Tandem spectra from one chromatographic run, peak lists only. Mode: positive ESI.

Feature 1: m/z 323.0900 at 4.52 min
105.0360	3
131.0045	2
160.9961	17
179.0067	39
180.0096	3
193.0228	5
197.0179	71
198.0227	4
211.0345	9
215.0290	100
216.0319	6
217.0355	2
229.0457	8
233.0388	6
295.0943	6
313.1046	9
321.1770	3
323.0883	3

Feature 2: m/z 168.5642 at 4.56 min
56.9673	5
77.0409	17
84.9622	14
95.0511	21
97.0107	4
102.9709	4
105.0370	100
106.0441	6
112.9934	16
115.0107	19
131.0057	21
133.0211	18
147.0014	3
149.0155	9
151.0325	11
163.0318	3
167.0253	3

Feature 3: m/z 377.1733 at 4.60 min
105.0361	25
145.0740	7
160.9957	10
173.0534	4
179.0064	25
191.0644	11
197.0177	47
197.0891	20
198.0211	4
206.0940	12
209.0734	12
215.0286	68
216.0322	7
233.0408	4
255.0609	4
258.1089	100
259.1114	5
277.0829	11
295.0938	56
296.0972	7
313.1042	29
314.1085	4

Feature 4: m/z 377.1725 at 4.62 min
105.0360	26
145.0741	9
154.0797	4
160.9954	12
173.0531	5
179.0065	25
191.0643	10
197.0177	47
197.0887	23
206.0937	13
209.0744	11
215.0288	74
216.0326	7
233.0387	5
255.0609	4
258.1088	100
259.1111	6
277.0830	11
295.0940	54
296.0984	6
313.1048	30
375.1889	4

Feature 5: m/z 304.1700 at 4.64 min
105.0356	34
160.9946	15
179.0065	40
191.0643	21
197.0171	70
209.0754	10
213.0857	14
215.0281	100
216.0312	8
217.0801	10
229.0811	16
231.0963	30
233.0400	7
243.0965	8
247.0922	27
251.1019	15
261.1087	7
269.1134	56
270.1169	7
271.1292	13
287.1245	69
295.0932	12

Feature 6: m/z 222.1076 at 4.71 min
105.0363	33
109.0754	44
122.0652	39
131.0034	49
134.1002	100
135.0852	40
149.0172	43
152.1341	74
153.0233	33
153.1396	54
155.0405	35
165.0815	45
166.1512	45
167.0278	40
174.9923	34
189.0491	43
194.9957	37
209.0527	34
215.0275	34
215.0643	52
217.0814	62
220.2099	36

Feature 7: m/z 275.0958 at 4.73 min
93.0733	11
105.0426	12
107.0878	11
131.0875	7
132.0830	14
133.1046	8
157.0856	13
181.0923	17
195.1075	8
196.1169	33
197.0539	8
198.9375	12
215.0280	8
216.9450	28
217.0808	7
234.9568	100
235.9560	11
236.9556	8
247.0970	9
247.1269	8
252.9681	38
275.0932	17

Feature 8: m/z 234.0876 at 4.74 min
105.0368	16
120.0829	10
133.0191	8
137.0291	7
149.0155	11
160.1158	24
163.0304	8
171.0377	12
175.1410	25
176.1468	26
179.0073	8
183.0373	8
189.0480	21
197.0175	14
209.0576	8
215.0297	19
215.0673	9
216.1817	9
217.0803	11
227.0639	22
231.0609	8
232.2117	100

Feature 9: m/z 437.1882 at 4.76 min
125.0980	3
175.1161	5
189.1167	2
227.1326	2
228.1370	3
235.1391	10
245.1441	3
246.1476	4
317.1460	3
377.1667	8
435.1739	100
435.2484	9
435.2817	11
437.1856	6

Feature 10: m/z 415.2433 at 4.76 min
83.0873	22
97.1033	69
98.1062	8
105.0352	14
107.0880	27
125.0985	100
135.0831	9
143.1104	12
149.0631	59
153.0947	13
171.1045	41
189.1161	38
227.0616	9
227.1336	34
233.0837	9
245.0764	11
261.1153	22
263.0866	16
412.3295	46
413.2595	9
413.3352	20
415.2403	35

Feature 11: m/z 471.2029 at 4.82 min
125.0986	4
189.1167	4
209.0547	4
227.0648	24
227.1342	7
233.0843	11
245.0757	80
245.1438	7
246.0796	7
259.0945	9
261.1159	29
262.1193	7
263.0864	94
264.0910	12
281.0969	7
283.0935	13
301.1036	81
302.1066	10
319.1135	32
415.1751	5
469.2540	4
471.2026	100

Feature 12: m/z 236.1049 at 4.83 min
97.1033	10
105.0357	27
131.0049	11
149.0169	15
153.0260	26
171.0376	51
175.0306	7
183.0371	16
189.0480	86
191.0439	8
193.0436	13
197.0535	10
199.0693	8
201.0483	25
207.0589	23
209.0536	42
215.0646	10
217.0794	8
219.0580	8
227.0645	100
228.0670	11
231.0579	10

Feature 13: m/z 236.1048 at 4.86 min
105.0363	24
131.0045	13
149.0156	10
153.0258	24
165.0249	8
171.0369	54
175.0304	8
179.0426	7
183.0378	18
189.0480	75
193.0426	9
197.0525	12
199.0687	9
201.0483	22
207.0571	21
209.0531	39
215.0638	11
217.0812	11
219.0597	9
227.0643	100
228.0685	8
231.0588	8

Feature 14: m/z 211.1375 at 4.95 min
77.0405	5
79.0556	3
81.0712	3
83.0516	6
84.9603	6
91.0553	5
95.0528	11
95.0880	6
105.0355	100
105.0712	3
106.0409	5
111.0423	3
119.0788	2
133.1019	4
143.0057	3
149.0629	50
167.1344	3
174.9909	3
185.0488	3
193.0436	2
203.0569	3
209.2050	3

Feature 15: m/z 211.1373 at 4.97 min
77.0392	6
79.0556	4
81.0348	4
81.0717	4
83.0519	4
83.0860	2
84.9620	3
91.0554	5
95.0511	13
95.0856	3
105.0360	100
105.0702	2
106.0409	4
110.9782	2
120.9832	2
149.0631	48
150.0671	4
165.0438	3
174.9865	3
187.0333	3
197.0178	2
199.0710	3

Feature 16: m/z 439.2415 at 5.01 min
123.0814	5
124.0445	5
125.0987	7
147.1205	6
149.0605	6
149.0991	5
191.1458	6
215.0276	6
221.1597	5
233.0827	18
247.0944	8
259.0904	5
263.0872	7
267.2170	6
295.0947	5
335.1969	9
387.2117	5
419.2969	8
436.2874	33
437.2643	35
437.3002	38
439.2406	100

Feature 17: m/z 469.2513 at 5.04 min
95.0869	6
123.0455	6
133.0673	9
139.1167	5
180.1056	7
211.0988	6
224.0974	9
225.1121	15
233.0833	26
245.1452	5
261.1161	100
262.1167	9
267.1255	10
280.2339	5
281.1440	15
449.3428	5
466.2628	13
466.3016	10
466.3563	8
467.2616	28
467.3649	9
469.2500	92

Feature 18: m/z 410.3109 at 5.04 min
81.0723	3
107.0873	5
114.0686	100
115.0712	6
121.1029	3
193.1390	3
229.0794	3
247.0900	5
261.1197	3
263.0886	7
295.2326	10
349.1738	3
355.2671	3
365.1744	3
367.1862	5
391.2560	3
392.2928	8
393.3004	3
407.2513	13
408.2533	17
408.3172	7
410.3107	32

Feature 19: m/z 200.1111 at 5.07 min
106.0671	13
107.0492	4
107.0764	12
108.0475	16
109.0539	100
110.0571	7
138.9670	5
140.9611	9
156.9754	8
158.9756	10
174.9859	28
176.9849	34
185.0897	6
189.0445	4
192.9924	4
193.0442	4
194.9953	13
200.1106	30

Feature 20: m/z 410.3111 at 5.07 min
93.0713	3
95.0884	3
105.0361	3
114.0681	100
115.0710	4
119.0880	2
125.0970	3
127.1139	3
149.0987	3
179.1458	4
245.0768	2
263.0867	9
277.2209	4
295.2321	19
296.2406	3
333.2134	3
367.1870	3
369.2061	2
407.2459	10
408.2495	9
408.3113	5
410.3103	25

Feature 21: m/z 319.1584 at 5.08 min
93.0696	3
105.0351	6
107.0859	6
119.0878	3
147.0822	4
149.0619	3
150.0667	5
155.1106	5
179.0066	4
197.0168	6
197.1198	19
215.0269	9
217.0767	3
227.0597	4
231.0582	5
245.0744	4
277.2683	5
303.2571	5
305.2647	24
317.1896	3
317.2369	5
319.1592	100

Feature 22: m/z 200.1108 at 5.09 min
80.0526	5
106.0663	21
107.0747	16
108.0461	17
109.0540	100
110.0578	4
138.9649	4
140.9627	4
143.0864	3
155.0807	4
156.9700	5
158.9735	11
161.0128	5
167.0767	3
174.9852	20
175.0289	4
176.9841	31
183.0731	3
185.0864	8
193.0425	3
194.9938	14
200.1107	39

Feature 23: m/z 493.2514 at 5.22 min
105.0367	5
145.1044	5
163.1133	5
180.1036	8
215.0285	5
233.0808	5
245.0770	8
249.1151	45
249.1530	5
263.0847	6
267.1287	8
289.1014	7
291.1562	5
301.1025	5
305.1410	17
465.2623	5
490.2587	8
490.2998	13
490.3591	12
491.2720	37
491.3089	54
493.2534	100

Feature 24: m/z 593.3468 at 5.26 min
124.0774	7
180.1052	100
181.1089	11
303.1767	61
304.1794	12
305.1866	2
337.1119	2
343.1723	13
344.1789	8
345.1848	2
468.2585	10
469.2629	3
591.3286	5
593.3416	4

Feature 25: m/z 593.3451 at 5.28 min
124.0779	6
180.1055	100
181.1085	11
303.1768	55
304.1797	11
305.1883	2
343.1732	9
344.1781	6
345.1839	2
468.2585	9
469.2615	2
470.2731	4
591.3312	2
593.3434	3

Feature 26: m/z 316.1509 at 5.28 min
95.0863	7
105.0351	42
120.0839	7
121.0943	6
124.0782	12
125.0974	6
138.0930	8
149.0624	100
150.0663	19
180.1051	89
181.1102	11
196.0688	6
204.0362	6
206.0536	8
214.0802	7
222.0470	12
224.0643	12
240.0594	32
242.0762	10
245.0720	7
258.0680	16
263.0863	6

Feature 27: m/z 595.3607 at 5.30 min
124.0781	5
180.1053	100
181.1085	12
303.1765	47
304.1802	8
305.1910	3
343.1724	5
344.1794	4
345.1876	3
468.2597	5
470.2746	5

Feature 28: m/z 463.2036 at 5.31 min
133.1020	1
135.1191	1
180.1050	5
233.0827	5
234.0873	1
245.1397	1
249.1486	1
261.1142	3
279.0417	1
335.0349	2
347.1191	20
348.1241	3
417.1685	1
443.2827	1
443.3315	1
460.2773	2
460.3308	2
461.1949	2
461.2624	8
461.2934	7
461.3492	3
463.2031	100

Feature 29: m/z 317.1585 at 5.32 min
105.0354	33
106.0404	4
106.0657	4
109.1027	4
120.0838	8
121.0906	6
124.0786	13
138.0941	8
149.0624	85
150.0657	12
180.1060	100
181.1087	12
196.0671	4
200.0603	4
204.0384	6
206.0517	7
222.0479	14
224.0632	13
240.0594	32
242.0741	21
245.0757	3
258.0692	19

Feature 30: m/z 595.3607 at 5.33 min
124.0774	4
180.1052	100
181.1087	11
303.1766	46
304.1798	8
305.1898	3
343.1731	5
344.1790	3
345.1871	2
468.2588	4
470.2749	5

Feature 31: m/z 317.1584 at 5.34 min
95.0872	4
105.0347	36
120.0827	6
121.0895	8
124.0783	15
138.0940	9
149.0626	82
150.0653	7
162.0952	4
177.0018	4
178.0589	5
180.1054	100
181.1094	11
196.0679	8
204.0365	6
206.0543	6
222.0495	21
224.0618	14
240.0606	28
241.0667	5
242.0752	24
258.0707	24

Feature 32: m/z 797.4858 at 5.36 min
141.0206	48
145.0536	9
159.0319	20
163.0630	23
163.1503	9
177.0422	11
177.1669	11
189.1671	11
203.1830	24
207.1779	9
215.1842	11
217.2000	19
219.1786	10
221.1938	11
233.1951	11
247.2115	12
405.3604	12
423.3712	100
424.3736	36
441.3830	80
442.3859	27
599.4103	10

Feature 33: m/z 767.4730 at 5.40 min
141.0204	45
149.1347	7
159.0313	13
163.1511	8
177.1673	9
189.1671	11
201.1674	7
203.1835	26
207.1789	9
215.1836	11
217.1985	17
219.1783	14
221.1938	14
229.2000	8
233.1950	13
247.2104	16
405.3605	14
423.3708	100
424.3740	31
441.3815	94
442.3857	33
599.4077	11

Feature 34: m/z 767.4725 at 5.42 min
141.0208	50
159.0306	14
163.1504	10
175.1500	8
177.1669	9
189.1671	12
191.1820	10
201.1667	11
203.1828	27
207.1783	10
215.1828	11
217.1997	19
219.1789	12
221.1942	17
233.1942	11
247.2100	15
405.3590	13
423.3709	100
424.3742	33
441.3817	81
442.3857	28
599.4060	9

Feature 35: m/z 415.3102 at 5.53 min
83.0882	1
105.0357	1
109.0641	1
123.0444	1
125.0962	1
131.0877	1
133.1038	1
145.1046	1
159.1170	1
215.0257	1
245.0746	2
263.0815	1
335.1947	1
345.2014	1
353.2067	2
357.2855	1
371.2210	2
385.1961	3
389.2321	2
413.2064	1
413.2948	12
415.3108	100

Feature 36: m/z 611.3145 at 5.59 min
125.0984	2
189.1154	2
197.0819	3
211.0981	6
213.1159	2
227.1324	5
278.2182	1
330.2119	1
337.1108	1
365.1450	1
383.1729	1
401.2286	1
423.2072	19
424.2095	5
425.1850	1
437.2215	10
438.2245	2
441.2084	1
608.3312	1
608.3823	1
609.3395	4
611.3149	100

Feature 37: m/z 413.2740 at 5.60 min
107.0862	1
121.1036	1
133.1032	1
135.0821	1
135.1152	1
145.1015	1
147.1185	1
161.1327	1
227.0652	1
247.1709	1
263.0827	1
353.2091	1
355.2672	1
357.2842	1
369.2014	1
392.2546	1
393.2581	1
401.7632	1
405.2546	1
410.2645	1
411.2382	1
413.2739	100

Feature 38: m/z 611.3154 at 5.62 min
125.0973	1
175.0999	1
189.1145	1
197.0813	2
211.0978	7
213.1155	3
227.1324	4
337.1089	2
369.1550	1
383.1734	1
401.2250	2
423.2058	20
424.2097	5
437.2239	9
438.2245	3
441.2065	1
608.3241	1
608.3640	1
608.3923	1
609.3356	3
609.3619	3
611.3154	100

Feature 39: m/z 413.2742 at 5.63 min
93.0707	1
107.0891	1
121.1049	1
133.1034	1
147.1185	1
159.1160	1
227.0633	1
245.0760	1
247.0890	1
263.0856	1
353.2065	1
355.2686	2
356.2754	1
385.1951	1
392.7512	1
401.7646	1
410.2990	1
411.2350	1
411.2765	2
413.2744	100

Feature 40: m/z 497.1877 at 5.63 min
97.1022	1
129.0526	1
133.0877	1
149.0627	1
157.0877	1
233.0823	28
234.0862	4
261.1161	5
263.0841	1
277.0714	2
305.1059	1
375.1454	1
381.1015	26
382.1044	6
431.2674	1
494.3260	1
495.2662	1
495.3085	2
497.1870	100

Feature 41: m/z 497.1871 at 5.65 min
105.0363	1
129.0536	3
133.0883	1
157.0853	1
233.0827	23
234.0863	3
235.0893	1
245.0759	1
261.1150	4
277.0727	8
278.0782	1
283.1810	1
305.1057	1
375.1465	1
381.1019	24
382.1034	5
383.1096	1
431.2758	1
447.2524	1
494.2943	1
495.3002	2
497.1873	100

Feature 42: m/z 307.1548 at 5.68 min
97.1035	13
107.0877	9
123.0836	5
125.0978	9
149.0150	5
171.0350	16
189.0461	16
189.1153	6
199.0679	7
201.0474	6
207.0581	8
209.0512	17
217.0783	25
227.0624	52
235.0881	10
245.0735	100
246.0777	11
263.0854	56
264.0886	5
285.1046	5
291.1953	4
305.1754	10

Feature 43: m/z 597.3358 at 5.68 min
125.0980	3
171.1042	3
183.0992	1
189.1147	2
211.0985	6
227.1317	7
261.1158	1
337.1127	2
353.1988	2
371.2137	1
387.2408	4
397.2310	1
409.2269	17
410.2292	4
413.2277	1
437.2244	10
438.2294	2
583.3169	1
593.8845	1
594.3821	3
595.3571	20
597.3353	100

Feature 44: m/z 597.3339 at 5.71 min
125.0990	3
183.1013	1
189.1135	2
211.0967	6
227.1325	5
245.1411	1
261.1121	2
285.1263	1
337.1112	2
351.1875	2
371.2137	1
387.2405	4
388.2498	1
409.2259	21
410.2321	6
425.1905	1
437.2206	7
438.2274	2
594.3449	2
594.3828	3
595.3547	23
597.3353	100

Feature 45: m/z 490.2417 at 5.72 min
105.0335	18
119.0878	17
125.0984	18
127.0404	43
133.1041	19
135.0834	21
135.1170	30
149.0250	55
163.0775	76
233.0818	61
233.1236	17
249.0319	23
261.1142	39
263.0818	34
279.1592	25
305.0195	25
335.0377	17
445.2410	16
487.2805	60
487.3289	100
488.2737	38
488.3397	51

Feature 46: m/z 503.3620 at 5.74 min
95.0855	2
107.0869	3
119.0885	3
125.0983	2
127.0406	4
149.0614	2
245.0758	2
249.0302	3
261.1148	5
263.0853	3
279.0432	8
305.0205	3
317.1762	11
318.1796	2
323.0354	4
335.0357	13
388.2523	4
399.1620	3
444.3141	2
501.2964	11
501.3487	41
503.3635	100

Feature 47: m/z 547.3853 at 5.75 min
119.0892	1
125.0963	2
133.1024	1
143.1085	1
163.0771	1
171.1045	1
189.1177	1
227.1294	2
233.0826	7
261.1141	4
307.1897	1
311.1196	1
335.2220	2
337.1095	19
337.2416	2
338.1128	5
431.2907	1
529.3651	1
544.3361	3
545.2433	1
545.3727	35
547.3875	100

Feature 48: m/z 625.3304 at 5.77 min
211.0976	5
227.1311	3
393.9772	2
437.2215	14
438.2245	4
455.9965	2
476.0017	3
477.9969	5
540.0165	11
558.0272	4
622.0400	100
623.0428	25
625.3309	55

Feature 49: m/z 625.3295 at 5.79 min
211.0971	6
227.1310	5
393.9758	3
437.2211	19
438.2245	5
455.9960	2
476.0003	2
477.9974	5
540.0146	11
541.0194	2
558.0228	4
622.0394	100
623.0427	25
625.3303	74

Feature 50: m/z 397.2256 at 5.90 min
105.0357	12
109.1048	10
119.0862	9
155.0737	10
197.0162	9
215.0273	11
217.0770	11
229.0782	10
245.0746	9
247.0865	23
255.0935	9
261.1111	19
335.1968	30
351.1899	24
353.2062	41
354.2079	16
369.2010	26
371.2163	32
372.2191	11
395.1609	18
395.2552	40
397.2275	100

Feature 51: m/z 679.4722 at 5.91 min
211.2100	1
227.1327	1
335.2216	2
336.2256	1
337.1101	5
337.2410	1
338.1146	1
341.2001	1
363.1270	1
365.1419	8
365.2047	2
365.2335	2
366.1435	2
367.2151	4
368.2192	1
369.2000	1
381.1352	1
415.2838	1
676.3813	1
676.4414	2
677.4543	10
679.4711	100

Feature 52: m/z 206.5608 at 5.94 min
56.9680	5
77.0413	6
95.0503	16
105.0350	100
106.0397	6
117.0021	6
150.9884	2
160.9936	17
163.0242	2
165.9956	2
179.0042	52
180.0066	2
184.0080	4
197.0149	78
198.0181	5
202.0165	3

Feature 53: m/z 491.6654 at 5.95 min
105.0350	44
106.0384	4
149.0621	68
150.0654	7
160.9939	3
179.0046	5
197.0156	8
215.0264	10
249.0482	2
267.0591	8
273.0829	3
285.0695	9
334.1028	100
335.1056	14
336.1001	2
345.0710	4
371.0875	15
372.0907	3
389.0982	10
475.1157	36
476.1190	10
477.1203	2

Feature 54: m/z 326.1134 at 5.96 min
95.0503	4
105.0350	80
106.0383	6
149.0619	100
150.0657	10
163.0263	2
181.0375	5
199.0484	15
200.0502	2
207.0540	4
225.0648	9
303.0771	5

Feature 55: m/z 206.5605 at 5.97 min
77.0401	19
95.0490	16
105.0351	100
106.0378	6
117.0031	7
160.9923	23
179.0043	57
180.0058	6
197.0148	89
198.0204	11

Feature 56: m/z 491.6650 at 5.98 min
105.0350	44
106.0384	4
149.0620	66
150.0655	7
160.9938	3
179.0044	5
197.0154	8
215.0263	10
267.0589	8
273.0831	3
285.0696	8
334.1027	100
335.1055	14
336.1003	2
345.0709	4
371.0870	15
372.0905	3
389.0977	10
475.1155	35
476.1190	10
477.1211	2

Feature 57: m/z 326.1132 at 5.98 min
95.0504	3
105.0350	77
106.0386	6
149.0620	100
150.0649	9
163.0252	2
181.0374	5
199.0481	14
200.0509	3
201.0474	2
207.0542	3
225.0638	12
251.0784	2
303.0777	6

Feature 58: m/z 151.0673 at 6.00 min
77.0400	25
78.0432	2
95.0504	30
96.0538	3
105.0364	100
106.0396	14
149.0620	17

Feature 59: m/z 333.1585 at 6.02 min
105.0350	43
106.0386	4
149.0620	100
150.0655	12
160.9940	3
179.0046	7
197.0155	10
215.0263	15

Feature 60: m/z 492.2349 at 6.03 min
105.0348	49
106.0381	4
149.0617	73
150.0650	7
160.9935	3
179.0040	6
197.0150	9
215.0258	12
249.0473	2
267.0583	8
273.0829	3
285.0689	10
334.1019	100
335.1049	10
336.0994	3
345.0707	4
371.0868	16
372.0891	3
389.0969	10
475.1146	35
476.1178	9

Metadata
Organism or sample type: Homo sapiens
Instrument: impact
Study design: Untargeted LC-MS/MS metabolomics of human urine and stool samples from people with type 1 diabetes and non-diabetic controls, with normal or overweight status. The design supports comparing disease groups and body-weight groups.
Sample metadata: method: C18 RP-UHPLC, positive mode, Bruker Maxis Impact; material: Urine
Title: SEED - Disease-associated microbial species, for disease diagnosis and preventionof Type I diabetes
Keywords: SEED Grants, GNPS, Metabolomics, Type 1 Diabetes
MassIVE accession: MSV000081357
